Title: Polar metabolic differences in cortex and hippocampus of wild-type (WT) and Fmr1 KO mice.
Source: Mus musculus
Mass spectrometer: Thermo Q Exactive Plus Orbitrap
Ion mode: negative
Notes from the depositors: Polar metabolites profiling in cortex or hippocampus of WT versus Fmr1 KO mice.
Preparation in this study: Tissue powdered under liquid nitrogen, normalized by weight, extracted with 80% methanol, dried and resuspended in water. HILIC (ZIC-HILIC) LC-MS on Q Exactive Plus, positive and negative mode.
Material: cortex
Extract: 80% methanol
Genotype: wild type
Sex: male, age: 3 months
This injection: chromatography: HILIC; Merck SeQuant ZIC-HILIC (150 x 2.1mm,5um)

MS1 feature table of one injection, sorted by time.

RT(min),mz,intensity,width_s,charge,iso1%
2.39,242.104,4.5e4,4,-,-
2.39,252.101,4.4e4,4,-,-
2.39,227.105,4.3e4,7,-,-
2.39,255.100,4.3e4,6,-,-
2.39,226.073,4.2e4,6,-,-
2.39,240.089,4.2e4,6,-,-
2.39,230.105,4.0e4,6,-,-
2.39,199.097,3.8e4,69,-,-
2.39,113.034,3.8e4,9,-,-
2.39,930.485,3.7e4,45,-,-
2.39,229.084,3.6e4,6,-,-
2.41,128.034,2.1e5,72,-,-
2.41,131.070,1.2e5,39,-,-
2.41,172.991,6.2e4,17,-,-
2.41,189.131,4.9e4,166,-,-
2.41,150.030,4.8e4,12,-,-
2.41,152.045,4.5e4,12,-,-
2.41,139.050,4.4e4,7,-,-
2.41,164.082,4.3e4,12,-,-
2.41,94.029,4.3e4,67,-,-
2.44,928.471,7.7e4,31,-,-
2.44,137.023,3.9e4,25,-,-
2.46,121.028,2.9e5,6,-,-
2.46,732.032,4.7e4,19,-,-
2.46,145.086,3.6e4,23,-,-
2.48,91.029,2.9e5,7,-,-
2.48,143.107,2.8e5,6,-,-
2.48,180.033,6.9e4,25,-,-
2.48,103.058,4.6e4,17,-,-
2.48,74.989,3.7e4,96,-,-
2.51,88.039,2.6e5,25,-,-
2.51,213.186,6.5e4,191,-,-
2.51,138.019,5.4e4,38,-,-
2.53,165.978,4.7e4,17,-,-
2.56,76.969,4.1e5,25,-,-
2.56,121.028,2.8e5,6,-,-
2.56,136.996,4.4e4,126,-,-
2.56,933.504,4.4e4,10,-,-
2.58,134.046,1.0e5,35,-,-
2.58,78.744,4.9e4,7,-,-
2.58,151.039,3.9e4,78,-,-
2.63,125.034,3.1e5,7,-,-
2.65,135.944,4.6e4,75,-,-
2.68,772.935,3.9e4,10,-,-
2.70,91.029,3.8e5,12,-,-
2.70,82.028,2.8e5,6,-,-
2.70,90.008,2.3e5,12,-,-
2.70,92.024,2.2e5,35,-,-
2.70,123.055,2.1e5,35,-,-
2.70,82.040,1.9e5,13,-,-
2.70,124.050,1.6e5,13,-,-
2.70,98.023,1.4e5,54,-,-
2.70,108.019,1.1e5,26,-,-
2.70,114.018,1.1e5,13,-,-
2.70,99.019,1.0e5,12,-,-
2.70,138.066,1.0e5,7,-,-
2.70,95.024,9.8e4,13,-,-
2.70,86.023,9.7e4,46,-,-
2.70,134.071,8.6e4,12,-,-
2.70,191.057,7.3e4,55,-,-
2.70,97.039,6.3e4,13,-,-
2.70,127.050,5.5e4,42,-,-
2.70,164.046,5.0e4,10,-,-
2.70,150.030,4.9e4,7,-,-
2.70,98.035,4.1e4,4,-,-
2.70,135.030,3.9e4,7,-,-
2.70,94.003,3.8e4,9,-,-
2.70,104.024,3.8e4,7,-,-
2.70,139.050,3.8e4,30,-,-
2.73,121.040,4.0e5,12,-,-
2.73,148.051,2.9e5,7,-,-
2.73,136.051,2.2e5,13,-,-
2.73,150.066,2.0e5,22,-,-
2.73,107.024,1.5e5,33,-,-
2.73,110.035,1.3e5,12,-,-
2.73,177.077,1.2e5,7,-,-
2.73,149.046,1.0e5,7,-,-
2.73,111.055,8.6e4,12,-,-
2.73,96.055,8.5e4,27,-,-
2.73,108.055,8.3e4,12,-,-
2.73,903.968,7.5e4,62,-,-
2.73,116.024,6.7e4,26,-,-
2.73,225.089,6.6e4,8,-,-
2.73,184.062,6.5e4,27,-,-
2.73,169.051,4.9e4,19,-,-
2.73,138.030,4.8e4,26,-,-
2.73,196.062,4.8e4,13,-,-
2.73,204.088,4.8e4,14,-,-
2.73,162.078,4.6e4,26,-,-
2.73,174.078,4.4e4,26,-,-
2.73,110.024,3.8e4,58,-,-
2.77,718.697,1.1e5,22,-,-
2.80,121.028,3.2e5,13,-,-
2.80,78.707,1.0e5,23,-,-
2.80,78.744,9.8e4,23,-,-
2.80,710.021,8.2e4,25,-,-
2.80,78.781,5.6e4,7,-,-
2.80,719.032,5.3e4,19,-,-
2.80,699.340,4.4e4,20,-,-
2.82,131.035,3.5e5,27,-,-
2.82,90.008,2.5e5,10,-,-
2.82,188.986,2.0e5,14,-,-
2.82,183.067,8.8e4,26,-,-
2.82,160.051,8.6e4,27,-,-
2.82,200.093,8.4e4,17,-,-
2.82,190.073,7.6e4,27,-,-
2.82,158.046,7.4e4,19,-,-
2.82,214.073,6.5e4,19,-,-
2.82,164.115,6.0e4,198,-,-
2.82,203.093,5.6e4,27,-,-
2.82,160.062,5.0e4,7,-,-
2.82,188.057,4.8e4,24,-,-
2.82,120.019,4.4e4,23,-,-
2.82,159.030,4.1e4,17,-,-
2.82,122.071,4.0e4,13,-,-
2.82,211.073,4.0e4,12,-,-
2.82,199.073,3.7e4,13,-,-
2.85,624.789,5.9e4,23,-,-
2.87,708.012,2.0e5,23,-,-
2.87,134.046,1.0e5,7,-,-
2.87,123.019,5.2e4,42,-,-
2.87,699.006,4.2e4,13,-,-
2.87,191.093,4.0e4,30,-,-
2.87,142.040,3.9e4,24,-,-
2.87,178.061,3.7e4,19,-,-
2.87,180.015,3.6e4,36,-,-
2.87,176.082,3.6e4,23,-,-
2.89,76.969,4.2e5,12,-,-
2.89,120.056,2.9e5,16,-,-
2.89,115.075,2.8e5,40,-,-
2.89,88.039,2.2e5,42,-,-
2.89,89.013,5.7e4,23,-,-
2.92,255.227,4.6e4,16,-,-
2.92,829.399,3.9e4,11,-,-
2.94,90.008,2.2e5,19,-,-
2.94,819.720,1.3e5,11,-,-
2.94,132.048,7.6e4,19,-,-
2.94,625.040,7.6e4,23,2,38
2.95,615.541,3.6e4,10,-,-
2.97,829.064,5.3e4,6,-,-
2.97,156.056,4.7e4,26,-,-
2.99,614.538,4.1e5,10,-,-
2.99,614.287,3.4e5,10,2,93
2.99,117.055,2.2e5,16,-,-
2.99,105.045,2.0e5,10,-,-
2.99,615.039,1.4e5,11,-,-
2.99,819.386,1.1e5,10,1,57
2.99,621.545,1.1e5,10,1,15
2.99,93.008,8.4e4,32,-,-
2.99,820.055,7.4e4,11,3,87
2.99,96.008,4.8e4,67,-,-
2.99,622.047,4.2e4,15,2,40
3.01,121.028,4.0e5,13,-,-
3.01,241.083,3.2e5,24,-,-
3.01,133.086,1.1e5,23,-,-
3.01,621.295,9.7e4,11,2,98
3.01,126.038,6.6e4,29,-,-
3.01,158.081,4.9e4,53,-,-
3.01,160.062,4.1e4,9,-,-
3.04,277.060,8.0e4,23,-,-
3.06,190.054,3.5e5,54,-,-
3.06,150.066,2.1e5,20,-,-
3.06,101.060,1.5e5,72,-,-
3.09,172.957,9.0e4,62,-,-
3.09,304.079,7.7e4,5,-,-
3.09,93.016,4.4e4,186,-,-
3.11,122.043,2.2e5,20,-,-
3.11,263.065,5.4e4,17,1,18
3.11,170.081,3.6e4,35,-,-
3.13,122.032,3.9e4,32,-,-
3.16,76.969,4.1e5,13,-,-
3.16,168.049,4.9e4,179,-,-
3.18,604.286,1.4e5,18,1,6
3.19,611.294,4.1e4,13,-,-
3.21,131.035,3.2e5,6,-,-
3.21,105.045,2.6e5,10,-,-
3.21,134.046,1.4e5,17,-,-
3.21,202.073,8.0e4,6,-,-
3.21,158.046,7.4e4,7,-,-
3.21,119.024,6.9e4,6,-,-
3.21,225.089,6.5e4,4,-,-
3.21,183.067,6.2e4,7,-,-
3.21,611.043,6.1e4,12,2,42
3.21,156.056,5.9e4,7,-,-
3.21,214.072,5.5e4,6,-,-
3.21,152.046,5.4e4,7,-,-
3.21,228.089,5.1e4,4,-,-
3.21,124.039,4.5e4,33,-,-
3.21,108.038,4.0e4,7,-,-
3.21,229.084,3.8e4,4,-,-
3.21,177.041,3.7e4,46,-,-
3.23,117.055,2.9e5,14,-,-
3.23,604.035,2.1e5,20,1,9
3.23,218.049,1.1e5,40,-,-
3.23,409.155,7.8e4,25,-,-
3.23,151.050,7.6e4,51,-,-
3.23,194.905,6.2e4,101,-,-
3.23,610.792,5.6e4,14,-,-
3.25,805.382,5.8e4,26,3,138
3.25,198.954,5.1e4,100,-,-
3.25,203.049,4.8e4,37,-,-
3.28,125.035,3.1e5,7,-,-
3.28,604.537,9.2e4,20,-,-
3.30,176.038,3.0e5,39,-,-
3.30,131.035,1.2e5,7,-,-
3.30,201.124,5.1e4,52,-,-
3.30,604.787,3.9e4,20,-,-
3.33,258.921,4.1e4,46,-,-
3.33,527.284,3.9e4,27,-,-
3.37,76.969,4.0e5,22,-,-
3.37,188.002,9.0e4,17,-,-
3.40,113.034,1.1e5,25,-,-
3.40,154.946,4.5e4,32,-,-
3.42,210.007,2.3e5,29,-,-
3.42,99.007,8.1e4,45,-,-
3.50,718.362,6.4e4,29,-,-
3.50,134.071,5.5e4,17,-,-
3.50,190.073,4.6e4,9,-,-
3.50,119.060,4.2e4,19,-,-
3.50,152.046,3.9e4,23,-,-
3.52,143.107,2.8e5,16,-,-
3.57,91.029,2.3e5,4,-,-
3.57,131.035,1.8e5,12,-,-
3.57,707.678,7.0e4,28,-,-
3.57,146.035,5.5e4,20,-,-
3.57,160.051,5.3e4,23,-,-
3.57,213.089,5.2e4,23,-,-
3.57,202.073,4.6e4,22,-,-
3.57,216.089,4.4e4,17,-,-
3.59,710.021,3.6e4,13,-,-
3.62,167.979,1.8e5,17,-,-
3.62,88.039,1.8e5,12,-,-
3.62,91.029,1.5e5,4,-,-
3.62,135.049,1.1e5,6,-,-
3.62,231.135,7.7e4,55,-,-
3.62,232.119,4.7e4,59,1,8
3.62,723.022,3.8e4,16,-,-
3.64,76.969,3.8e5,6,-,-
3.64,210.078,4.7e4,22,-,-
3.64,93.044,4.0e4,22,-,-
3.69,115.075,2.4e5,16,-,-
3.69,87.044,2.3e5,43,-,-
3.69,90.008,2.1e5,22,-,-
3.69,180.033,5.7e4,26,-,-
3.71,290.063,3.7e4,7,-,-
3.72,615.039,4.2e4,29,-,-
3.74,227.067,2.2e5,22,-,-
3.74,137.035,1.2e5,39,-,-
3.74,263.044,7.3e4,19,-,-
3.76,255.089,5.4e4,29,1,17
3.79,133.991,2.9e5,12,-,-
3.79,177.022,8.0e4,29,-,-
3.81,76.969,3.9e5,6,-,-
3.81,494.165,4.7e4,15,1,24
3.83,91.029,1.7e5,9,-,-
3.83,116.927,8.6e4,183,-,-
3.83,102.000,4.7e4,9,-,-
3.84,251.104,5.9e4,45,-,-
3.86,131.035,1.4e5,20,-,-
3.86,134.040,1.1e5,10,-,-
3.86,101.944,5.2e4,6,-,-
3.86,166.065,3.6e4,39,-,-
3.88,76.969,4.1e5,9,-,-
3.88,143.107,2.6e5,16,-,-
3.88,138.066,7.1e4,7,-,-
3.88,133.995,4.2e4,9,-,-
3.91,191.082,3.0e5,26,1,11
3.91,604.035,2.3e5,33,-,-
3.91,152.001,5.9e4,14,-,-
3.91,153.091,4.4e4,142,-,-
3.91,610.792,3.7e4,24,-,-
3.93,114.055,1.4e5,71,-,-
3.93,292.131,9.0e4,32,-,-
3.93,806.051,6.5e4,24,-,-
3.93,604.787,4.3e4,16,-,-
3.95,87.044,1.5e5,23,-,-
3.95,604.537,1.0e5,23,-,-
3.95,348.157,6.0e4,28,-,-
3.98,134.041,1.8e5,14,-,-
3.98,805.717,8.2e4,19,-,-
3.98,614.537,7.9e4,34,-,-
4.00,88.039,2.6e5,22,-,-
4.00,187.108,2.4e5,34,1,9
4.00,91.029,2.4e5,7,-,-
4.00,603.784,1.9e5,31,2,85
4.00,133.996,9.2e4,11,-,-
4.00,115.039,5.9e4,160,-,-
4.00,504.222,4.9e4,33,-,-
4.00,304.097,4.7e4,32,-,-
4.00,155.070,3.9e4,22,-,-
4.00,449.042,3.9e4,35,-,-
4.02,131.035,2.4e5,7,-,-
4.02,171.067,2.3e5,10,-,-
4.02,157.051,2.2e5,9,-,-
4.02,90.008,2.2e5,49,-,-
4.02,118.040,2.1e5,9,-,-
4.02,105.045,2.0e5,9,-,-
4.02,170.996,2.0e5,128,-,-
4.02,150.066,1.7e5,9,-,-
4.02,136.050,1.6e5,10,-,-
4.02,123.055,1.6e5,10,-,-
4.02,133.051,1.6e5,9,-,-
4.02,159.067,1.4e5,9,-,-
4.02,186.078,1.4e5,9,-,-
4.02,144.056,1.3e5,9,-,-
4.02,147.067,1.2e5,10,-,-
4.02,146.071,1.1e5,10,-,-
4.02,175.062,1.0e5,10,-,-
4.02,177.077,8.5e4,10,-,-
4.02,134.029,8.3e4,12,-,-
4.02,173.046,7.9e4,7,-,-
4.02,213.089,7.7e4,7,-,-
4.02,187.062,7.1e4,7,-,-
4.02,160.051,6.8e4,9,-,-
4.02,133.040,6.7e4,6,-,-
4.02,161.082,6.6e4,7,-,-
4.02,210.078,6.1e4,9,-,-
4.02,183.067,5.5e4,10,-,-
4.02,119.060,5.4e4,10,-,-
4.02,237.091,5.0e4,64,-,-
4.02,212.094,5.0e4,9,-,-
4.02,200.094,4.9e4,9,-,-
4.02,156.056,4.5e4,9,-,-
4.02,190.073,4.2e4,9,-,-
4.02,228.089,4.0e4,4,-,-
4.02,188.057,3.9e4,6,-,-
4.02,158.071,3.7e4,7,-,-
4.02,107.037,3.6e4,6,-,-
4.03,454.206,3.8e4,23,1,21
4.03,526.019,3.7e4,39,-,-
4.05,145.051,4.1e5,10,-,-
4.05,92.024,3.0e5,22,-,-
4.05,212.002,2.6e5,16,-,-
4.05,134.036,2.5e5,6,-,-
4.05,148.051,2.4e5,10,-,-
4.05,163.062,1.6e5,10,-,-
4.05,122.035,1.5e5,10,-,-
4.05,162.066,1.3e5,9,-,-
4.05,107.024,1.3e5,10,-,-
4.05,124.051,1.2e5,19,-,-
4.05,149.046,1.1e5,10,-,-
4.05,110.035,1.0e5,17,-,-
4.05,198.078,9.9e4,7,-,-
4.05,189.077,9.8e4,10,-,-
4.05,172.062,9.3e4,10,-,-
4.05,134.096,8.9e4,6,-,-
4.05,95.024,7.8e4,14,-,-
4.05,146.035,7.4e4,7,-,-
4.05,99.019,7.0e4,17,-,-
4.05,108.055,6.8e4,10,-,-
4.05,135.055,6.7e4,16,-,-
4.05,111.055,6.4e4,16,-,-
4.05,184.062,6.2e4,10,-,-
4.05,216.089,6.0e4,6,-,-
4.05,134.055,5.6e4,9,-,-
4.05,165.077,5.4e4,10,-,-
4.05,100.039,5.2e4,23,-,-
4.05,174.066,4.7e4,6,-,-
4.05,123.019,4.4e4,26,-,-
4.05,152.045,4.2e4,13,-,-
4.05,455.133,3.9e4,33,-,-
4.05,166.061,3.9e4,9,-,-
4.07,204.066,8.6e4,22,-,-
4.07,447.045,5.1e4,41,-,-
4.08,477.178,1.1e5,29,-,-
4.08,636.164,4.8e4,24,-,-
4.10,302.066,2.9e5,28,1,13
4.10,134.041,2.8e5,9,-,-
4.10,448.041,2.1e5,39,-,-
4.10,805.382,7.4e4,33,-,-
4.10,592.282,5.1e4,23,1,35
4.10,578.266,4.9e4,23,-,-
4.10,350.072,4.8e4,31,-,-
4.12,304.046,9.5e4,36,-,-
4.12,366.015,5.9e4,22,1,26
4.12,204.033,5.2e4,46,-,-
4.12,364.107,5.0e4,23,-,-
4.12,638.163,5.5e4,24,1,29
4.14,267.093,1.3e5,20,-,-
4.14,252.088,1.1e5,27,-,-
4.14,808.271,1.0e5,19,1,43
4.15,556.172,7.0e4,27,1,23
4.17,121.028,2.8e5,45,-,-
4.17,115.075,2.5e5,60,-,-
4.17,637.161,1.8e5,23,-,-
4.17,222.077,1.6e5,25,-,-
4.17,304.063,1.2e5,27,1,9
4.17,218.122,7.8e4,23,-,-
4.17,267.147,7.5e4,19,1,11
4.17,310.116,6.4e4,30,-,-
4.17,314.136,6.2e4,29,1,26
4.17,215.103,6.1e4,47,-,-
4.17,332.061,4.9e4,27,-,-
4.17,162.022,4.6e4,26,-,-
4.17,220.178,3.9e4,52,-,-
4.17,541.216,3.9e4,23,-,-
4.19,143.107,2.8e5,72,-,-
4.19,555.169,2.6e5,24,-,-
4.19,129.091,1.9e5,29,-,-
4.19,114.055,1.8e5,20,-,-
